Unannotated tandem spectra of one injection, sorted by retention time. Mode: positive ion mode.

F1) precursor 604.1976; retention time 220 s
+++, >33%: 387.0502 586.0832
++, 8-33%: 179.0711 379.0509 388.0595 587.0399
+, <8%: 193.0104 248.9976 368.9926 377.0029 377.3712 378.0549 389.0905 395.0548 468.0425 555.1245 568.1237 588.0328

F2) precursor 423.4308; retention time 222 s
+++, >33%: 191.0241 242.9847 338.9281 366.0146 389.0333 404.0692 405.0036
++, 8-33%: 244.0067 256.0416 281.1801 339.9257 359.0351 363.0490 369.0172 386.1447 387.1183 392.1807 406.1786

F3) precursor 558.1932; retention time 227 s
+++, >33%: 522.0540 523.0737 540.0562
++, 8-33%: 329.0411 400.0475 401.0698 436.0623 476.1017 494.1380 504.0878 541.0801
+, <8%: 300.0248 311.0416 312.0585 314.1145 365.1495 478.2035 505.0112

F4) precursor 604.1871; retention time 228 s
+++, >33%: 387.0738 586.0930
++, 8-33%: 179.0061 388.0652
+, <8%: 194.0268 377.0344 389.0094 542.2675 585.1132 587.0299

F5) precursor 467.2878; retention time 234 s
+++, >33%: 420.0721 423.2062 436.0780 437.1105 448.1171 449.0226 450.1390
++, 8-33%: 225.0483 251.0012 253.9697 267.1246 379.1196 392.0075 393.0934 405.0073 421.1231 435.0293 451.0358

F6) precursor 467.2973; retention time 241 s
+++, >33%: 423.1001 448.1784 449.1073 450.1655
++, 8-33%: 221.0698 252.0618 259.0419 261.0700 268.9774 273.9595 316.9732 348.0759 403.9121 405.0833 406.0836 436.0805 437.1474 450.9749

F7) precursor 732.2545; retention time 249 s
+++, >33%: 480.0349
++, 8-33%: 462.0909 478.0355 479.0781 481.0318 492.0142 492.9934 527.9985
+, <8%: 463.0014 476.0824 494.0089 495.9947 509.9441 512.0070 665.9780 667.0621 684.0042 685.0193

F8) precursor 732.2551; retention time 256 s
+++, >33%: 480.0800
++, 8-33%: 478.1076 481.0260 492.0175
+, <8%: 462.1073 463.0863 476.0056 479.0987 492.9569 493.9997 496.0372 498.0382 509.9655 512.0405 513.0443 528.0300 665.9797 684.0157

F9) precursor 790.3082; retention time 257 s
+++, >33%: 552.0254
++, 8-33%: 517.0317 522.0061 533.9774 552.9994 568.0041 569.9471 772.0477
+, <8%: 506.0052 516.0071 517.9742 523.0052 534.9651 548.9937 550.0388 551.0984 570.8069 773.0447

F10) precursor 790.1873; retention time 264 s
+++, >33%: 425.0952 552.0060 770.0009
++, 8-33%: 387.0956 388.1196 517.0029 521.9799 548.8809 550.0483 550.8666 553.0163 569.9957 571.0029 575.8311 751.9545 754.0482 771.1148 772.0913

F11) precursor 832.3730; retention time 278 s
+++, >33%: 550.0151 579.9683
++, 8-33%: 502.0100 551.0029 580.9542
+, <8%: 484.0363 484.9601 503.0634 519.9618 521.1270 532.0323 548.0267 578.1003 579.0731 580.5121 597.9204

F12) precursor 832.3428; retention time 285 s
+++, >33%: 425.0473 426.0512 427.0523
++, 8-33%: 428.0585 429.0741
+, <8%: 413.0945 430.0798 439.1169 440.9920 473.1378 632.9144 634.0547 647.1696 731.2983 740.0233 741.0273 812.1929 814.1694

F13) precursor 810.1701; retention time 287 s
+++, >33%: 405.1153 406.1297 407.1263 425.0424 426.0621 612.0596 612.9323 791.0834 792.1014
++, 8-33%: 419.0697 473.0891 609.9354 610.5840 610.9325 718.9833 774.1141 790.0605 793.1041

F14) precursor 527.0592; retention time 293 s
+++, >33%: 257.0432 274.9943
++, 8-33%: 258.0436
+, <8%: 276.0235 316.9235 491.0437 508.9676

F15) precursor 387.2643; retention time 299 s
+++, >33%: 179.0352
++, 8-33%: 165.0222 177.0554 178.0522 180.0618 193.0139 193.9927 195.0219 369.0601
+, <8%: 148.0290 164.0052 166.0664 176.0241 207.0329 233.0126 355.0159 359.0593 370.0401

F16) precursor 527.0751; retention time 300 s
+++, >33%: 257.0103 275.0147
++, 8-33%: 258.0106 276.0483 507.0477 508.0424 509.1160 510.0170 511.0586
+, <8%: 317.1190 327.1138 371.1872 387.0946 485.1145 491.0043 492.0505 498.4628 510.3026

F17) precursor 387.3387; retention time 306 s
+++, >33%: 178.0627 179.0316 195.0540 343.0787
++, 8-33%: 135.0046 165.0174 176.0181 177.0155 180.0089 180.9912 192.9723 193.9581 196.9940 326.9427 344.0507 345.0483 369.0649 371.0588

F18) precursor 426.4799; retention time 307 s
+++, >33%: 231.0043 393.0125
++, 8-33%: 394.0102
+, <8%: 214.9813 216.0206 216.9978 231.9864 233.0021 395.0210

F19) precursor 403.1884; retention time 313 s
+++, >33%: 195.0066 211.0070 371.0438 385.0360
++, 8-33%: 165.0492 176.9893 193.0353 196.0325 208.9969 325.0096 343.0521 372.0275 384.1551 386.0503
+, <8%: 180.9871 211.9795 344.1201 353.0064

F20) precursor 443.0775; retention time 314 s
+++, >33%: 425.0317
++, 8-33%: 243.0125 426.0181
+, <8%: 202.9829 215.0125 217.0434 221.9692 230.9696 231.9959 233.0194 244.0567 249.0184 251.0328 396.1548 423.1426 424.1132

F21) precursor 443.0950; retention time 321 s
+++, >33%: 243.0087 425.0258
++, 8-33%: 244.0041 409.0404 423.1244 426.0250
+, <8%: 214.9943 216.0070 217.0149 250.0653 260.0601 261.0217 394.9814 397.0629 407.1251 410.0971 411.0785 424.2620

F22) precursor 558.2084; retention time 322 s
+++, >33%: 400.0656 522.0719 540.0739
++, 8-33%: 330.0886 387.0828 401.0569 436.1199 476.1104 490.0400 491.0291 494.1039 504.0798 508.0386 523.0706 524.0958 539.0693 541.0529
+, <8%: 473.0429

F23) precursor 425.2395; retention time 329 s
+++, >33%: 184.9811 216.0066 230.9526 231.9764 407.0290
++, 8-33%: 187.0320 200.9712 214.9850 217.0052 232.9470 405.2562 408.0241
+, <8%: 213.9612 389.1060 393.0490 394.0430 410.0108 411.0221

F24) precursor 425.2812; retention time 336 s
+++, >33%: 216.0349 230.9734 389.0859 407.0259
++, 8-33%: 184.9706 186.0035 200.9232 215.0224 216.8959 231.9221 389.9714 393.0420 394.0781 408.0406 410.0629
+, <8%: 186.9201 213.9250 405.2628

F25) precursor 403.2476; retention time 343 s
+++, >33%: 195.0454 209.0418 211.0427 343.0292 371.0115
++, 8-33%: 165.1041 177.1155 181.0804 193.0502 196.0528 210.0117 221.0436 325.0247 344.0066 353.0117 372.0328 385.0488
+, <8%: 386.0701

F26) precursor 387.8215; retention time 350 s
+++, >33%: 195.0150
++, 8-33%: 153.0428 196.0537 355.0336 371.0529
+, <8%: 165.0185 177.0401 178.0345 179.0516 193.0192 210.9762 327.0581 338.9850 356.0363 369.0672 370.0865

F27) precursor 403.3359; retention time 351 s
+++, >33%: 195.0181 211.0343 343.0262 370.9901 385.0656
++, 8-33%: 165.0691 177.0270 193.0528 208.9977 210.0417 344.0636 356.9924 367.0515 371.9793 386.0534
+, <8%: 325.0381 352.9972 359.0723

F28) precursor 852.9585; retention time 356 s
+++, >33%: 706.4158 707.4158
++, 8-33%: 398.2939 708.4125
+, <8%: 380.3038 399.3712 560.2125

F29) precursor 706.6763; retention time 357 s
+++, >33%: 398.3271 560.3380 561.3151
++, 8-33%: 380.3067 399.2886
+, <8%: 366.2249 381.3598 387.0287 400.2405 458.9594 514.2255 537.0219 562.3108 589.0531 654.0535 678.0220 689.0641 690.1499

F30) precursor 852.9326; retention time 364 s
+++, >33%: 706.4134 707.4268
++, 8-33%: 398.2994 708.4510
+, <8%: 380.3143 399.2743 410.9819 419.2404 621.9850 654.0086 655.0488 669.9812 818.1338 819.1417 832.1431 833.1020 834.1847 850.4269

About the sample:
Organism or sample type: Fungi
Acquired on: amaZon X
Preparation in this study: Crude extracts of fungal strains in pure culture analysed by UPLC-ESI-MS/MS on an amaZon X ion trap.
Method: UPLC-ESI-MS/MS, amaZon X
Setting: root endosphere isolate
Material: crude extract of pure fungal culture
Dataset: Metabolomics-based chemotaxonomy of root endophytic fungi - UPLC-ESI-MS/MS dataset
